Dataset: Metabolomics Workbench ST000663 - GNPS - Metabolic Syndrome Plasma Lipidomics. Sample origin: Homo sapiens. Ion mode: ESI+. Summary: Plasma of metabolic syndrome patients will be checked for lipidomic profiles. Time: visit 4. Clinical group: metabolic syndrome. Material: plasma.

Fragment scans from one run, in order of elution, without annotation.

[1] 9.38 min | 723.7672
strong (>30%): 88.1133 723.7643
medium (5-30%): 59.0625 423.3907 578.5297 636.6619 660.6608 663.4333 688.6423
weak (<5%): 452.4166

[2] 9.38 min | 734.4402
strong (>30%): 734.4436
medium (5-30%): 165.0905 275.0418 306.0801
weak (<5%): 129.0697 158.9769 327.0769 428.3649 429.3710 732.0724

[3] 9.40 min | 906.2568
strong (>30%): 906.2562
medium (5-30%): 355.0694 429.0869
weak (<5%): 221.0846 281.0489 295.0998 341.0174 503.1062 651.1443 889.2181

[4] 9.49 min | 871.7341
strong (>30%): 871.7306
medium (5-30%): 577.5165 589.4776 615.4991 784.5703 784.5943 854.6907
weak (<5%): 277.2162 561.4877 864.6750

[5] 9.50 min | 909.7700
strong (>30%): 597.4888 598.4893 892.7064
medium (5-30%): 311.2590 574.4863 588.4615 599.5013 600.5021 602.5205 626.5275

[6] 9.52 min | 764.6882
strong (>30%): 102.1286 465.3931 493.4189 547.4675 575.5048 579.5294
medium (5-30%): 466.3942 467.3975 519.4390 521.4538

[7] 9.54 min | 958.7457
strong (>30%): 647.4993 958.7471
medium (5-30%): 613.4789 623.5004 649.5133 941.7207
weak (<5%): 88.1136 361.2714 605.5410 637.4775

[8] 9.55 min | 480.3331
strong (>30%): 88.1129 89.1172
medium (5-30%): 102.1317 281.0597 355.0667 427.3534
weak (<5%): 223.0665 420.0487

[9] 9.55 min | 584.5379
strong (>30%): 165.0904 584.5414
medium (5-30%): 156.1748 429.3685
weak (<5%): 243.0178

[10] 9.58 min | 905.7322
strong (>30%): 905.7222
medium (5-30%): 59.0627
weak (<5%): 288.2709 445.3622 602.5286 608.5089 820.6492 845.5789 845.6208 845.6589

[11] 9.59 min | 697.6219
strong (>30%): 582.5385 697.6262
medium (5-30%): 59.0626 88.1110 400.3584 581.5394 582.5657 600.4552 600.4898 637.2062

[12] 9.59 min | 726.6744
strong (>30%): 726.6772
medium (5-30%): 88.1123 453.3895 481.4192 509.4565 537.4869
weak (<5%): 326.3233 441.4161 467.4127 495.4340

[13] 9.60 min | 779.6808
strong (>30%): 744.6180 779.6760
medium (5-30%): 492.3408 761.7417 762.6310
weak (<5%): 221.0480 237.0424 474.3376 490.3247 732.5826

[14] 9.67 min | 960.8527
strong (>30%): 649.5166
medium (5-30%): 615.4985 625.5162 647.5043 943.7355
weak (<5%): 88.1136 339.2886 613.4781 651.5350 661.4877

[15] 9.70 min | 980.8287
strong (>30%): 963.7278
medium (5-30%): 291.2309 655.4917

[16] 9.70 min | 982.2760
strong (>30%): 982.2701
medium (5-30%): 964.7271
weak (<5%): 281.0482 355.0694 429.0897 430.0890 431.0866 503.1044 505.1034 656.4869

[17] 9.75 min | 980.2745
strong (>30%): 980.2708
medium (5-30%): 281.0497 355.0679 359.0400 429.0900 503.1061 621.4756 647.4936 963.7330
weak (<5%): 963.7000

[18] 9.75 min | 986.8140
strong (>30%): 986.8055
medium (5-30%): 88.1131 675.5327 926.6606
weak (<5%): 625.5071 665.5106 673.5269 926.6184 969.7327 969.7545

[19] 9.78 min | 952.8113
strong (>30%): 935.7313 952.8246
medium (5-30%): 102.1288 291.2323 429.3669 621.2684 627.4768 627.5104 845.5232
weak (<5%): 933.6965

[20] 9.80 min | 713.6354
strong (>30%): 429.3729 713.6386
medium (5-30%): 165.0944
weak (<5%): 137.1042 177.0887 233.1537 289.2207 401.3418 411.3515 575.4016

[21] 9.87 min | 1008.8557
strong (>30%): 923.7036 1008.8469
medium (5-30%): 429.3714 949.6804 964.6730 991.7365
weak (<5%): 88.1140 102.1280 688.4874 926.6991

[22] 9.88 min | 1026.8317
strong (>30%): 429.3724 1026.8309
medium (5-30%): 430.3801 445.3650
weak (<5%): 88.1134 102.1287 165.0896 403.3551 446.3728 517.4782

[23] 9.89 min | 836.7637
strong (>30%): 523.4731 836.7593
medium (5-30%): 88.1125 184.0731 549.4858 551.4995 577.5187 819.6961
weak (<5%): 533.4547 559.4765

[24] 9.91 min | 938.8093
strong (>30%): 938.8067
medium (5-30%): 88.1137 603.5333 625.5146 627.5311 921.7498
weak (<5%): 577.5191 601.5186 623.5003 629.5543

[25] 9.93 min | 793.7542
strong (>30%): 494.4258 495.4383 496.4423 519.4378 520.4413 522.4576 548.4723 550.4886 576.5032 578.5202

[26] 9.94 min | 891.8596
strong (>30%): 88.1130 577.5060 578.5137 579.5190 580.5312 874.7405
medium (5-30%): 576.4998 602.5149 603.5250 604.5214

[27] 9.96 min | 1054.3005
strong (>30%): 1054.2882
medium (5-30%): 184.0718 355.0698 429.0880 503.0999
weak (<5%): 221.0844 281.0480 341.0122 577.1190 1037.2604

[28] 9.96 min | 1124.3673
strong (>30%): 88.1127 341.0226 1124.3623
medium (5-30%): 184.0728

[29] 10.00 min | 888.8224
strong (>30%): 577.5160
medium (5-30%): 575.5024 615.4962 871.7352
weak (<5%): 88.1138 313.2733 589.4786

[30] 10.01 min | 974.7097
strong (>30%): 102.1299 103.1342 645.4972 651.5375 718.5065 849.5498 914.6584 957.7629
medium (5-30%): 575.4990 646.4860

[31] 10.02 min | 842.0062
strong (>30%): 184.0723 542.5204 575.4997 764.4991 824.7486
medium (5-30%): 551.4936

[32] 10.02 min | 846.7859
strong (>30%): 547.4658 548.4720 549.4765 550.4872 551.4914 573.4780 574.4877 575.4910 601.5073 829.7137

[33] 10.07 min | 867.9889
strong (>30%): 88.1130 578.5150 579.5298 580.5287
medium (5-30%): 546.4546 550.4853 577.5090 580.5578 780.5339 850.6997

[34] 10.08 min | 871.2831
strong (>30%): 573.4846 575.5001 597.4852 599.5001 853.7241
medium (5-30%): 261.2208 571.4702 601.5159 835.7134
weak (<5%): 337.2731

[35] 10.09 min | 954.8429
strong (>30%): 102.1290 954.8433

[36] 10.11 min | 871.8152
strong (>30%): 573.4869 574.4896 575.5017 576.5043 597.4869 598.4901 600.5051 854.7285
medium (5-30%): 550.4904 572.4745

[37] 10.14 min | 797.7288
strong (>30%): 797.7321
medium (5-30%): 497.4491 523.4611 524.4687 525.4780 526.4778 550.4945 551.4910 552.4955 580.5325

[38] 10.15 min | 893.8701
strong (>30%): 88.1133 578.5151 579.5243 580.5258
medium (5-30%): 89.1162 576.5015 806.5515 858.7036 876.7317 876.7766

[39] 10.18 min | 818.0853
strong (>30%): 518.5271
medium (5-30%): 184.0746 252.2697 520.5443 546.5571 546.5826 800.7594 800.7953
weak (<5%): 536.5499

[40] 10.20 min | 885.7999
strong (>30%): 586.4851 587.5008 588.5041 590.5206 599.4998 600.5036 868.7418
medium (5-30%): 585.4868 589.5174 598.4900

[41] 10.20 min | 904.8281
strong (>30%): 102.1285 904.8251
weak (<5%): 74.0982 88.1139 575.4929 577.5106 591.5215 887.7025 887.7279 887.8224

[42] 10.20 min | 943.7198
strong (>30%): 88.1131
medium (5-30%): 89.1157
weak (<5%): 549.4912 574.4852 575.4998 601.5216 630.5595

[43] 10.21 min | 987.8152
strong (>30%): 927.6928 987.8197
medium (5-30%): 625.5212 928.6968
weak (<5%): 547.4621 573.4956 601.5078 902.7137 902.7504 929.7429

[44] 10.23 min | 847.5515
strong (>30%): 547.4700 548.4739 549.4860 550.4897 573.4858 574.4902 575.5015 576.5051 602.5211
medium (5-30%): 601.5161

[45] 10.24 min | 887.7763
strong (>30%): 575.4971 599.4977 887.7725
medium (5-30%): 263.2382 573.4851 577.0682 577.5122 601.5121 855.7419
weak (<5%): 576.5064

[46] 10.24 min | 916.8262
strong (>30%): 605.5493 916.8190
medium (5-30%): 88.1136 603.5339 899.7670
weak (<5%): 601.5198 612.6034 615.4965 617.5150

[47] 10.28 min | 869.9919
strong (>30%): 782.5665
medium (5-30%): 184.0756 549.4841 572.5726 597.4899 599.4887 768.5830
weak (<5%): 266.2674 535.4567 782.6205

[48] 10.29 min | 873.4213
strong (>30%): 573.4847 575.4991 577.5153 599.4997
medium (5-30%): 574.4893 576.5043 600.5056 601.5152 855.7396 856.7421

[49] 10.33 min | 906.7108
strong (>30%): 102.1289
medium (5-30%): 311.2320 575.4952 577.5133 578.5179 601.5049 602.5157 603.5259 604.5338 650.5132

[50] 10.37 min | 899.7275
strong (>30%): 577.5165 578.5197 600.5034 626.5193 882.7576
medium (5-30%): 576.5046 599.4998 602.5193 604.5354 625.5156

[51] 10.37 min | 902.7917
strong (>30%): 902.7957
medium (5-30%): 577.5151 578.5170 579.5241 580.5259 602.5137 603.5227 885.7691
weak (<5%): 581.5313 604.5309

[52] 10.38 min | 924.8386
strong (>30%): 575.5005 577.5159 601.5165 603.5314 625.5162 627.5322 651.5320 907.7695
medium (5-30%): 313.2571 339.2886

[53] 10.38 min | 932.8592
strong (>30%): 102.1288 932.8564
weak (<5%): 60.0830

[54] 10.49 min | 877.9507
strong (>30%): 576.5048 577.5083 578.5146 579.5233 580.5261 602.5197 603.5232 604.5267
medium (5-30%): 575.4996 860.7625

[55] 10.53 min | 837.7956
strong (>30%): 537.4859 538.4885 563.4991 564.5040 578.5199
medium (5-30%): 549.4834 550.4895 552.5051 566.5206 577.5161

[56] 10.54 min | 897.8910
strong (>30%): 576.4937 598.5903 600.5042 600.6002 810.6107 880.7454
medium (5-30%): 552.5085 598.6225 624.4980 880.8453

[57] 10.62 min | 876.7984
strong (>30%): 577.5138 603.5291 876.7933
medium (5-30%): 265.2520 575.5004 579.0895 605.5408 859.7701
weak (<5%): 578.5260 873.9780

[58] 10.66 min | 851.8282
strong (>30%): 551.5006 552.5036 577.5158 578.5200
weak (<5%): 549.4807 550.4884 579.5335 580.5333 606.5537

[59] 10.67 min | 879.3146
strong (>30%): 577.5146 578.5193 579.5231 604.5350 605.5385
medium (5-30%): 576.5031 580.5293 581.5369 603.5317
weak (<5%): 861.7763

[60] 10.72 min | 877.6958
strong (>30%): 577.5165 578.5202 603.5314 604.5360
medium (5-30%): 575.4990 576.5033 579.5334 580.5350
weak (<5%): 606.5506 860.7733
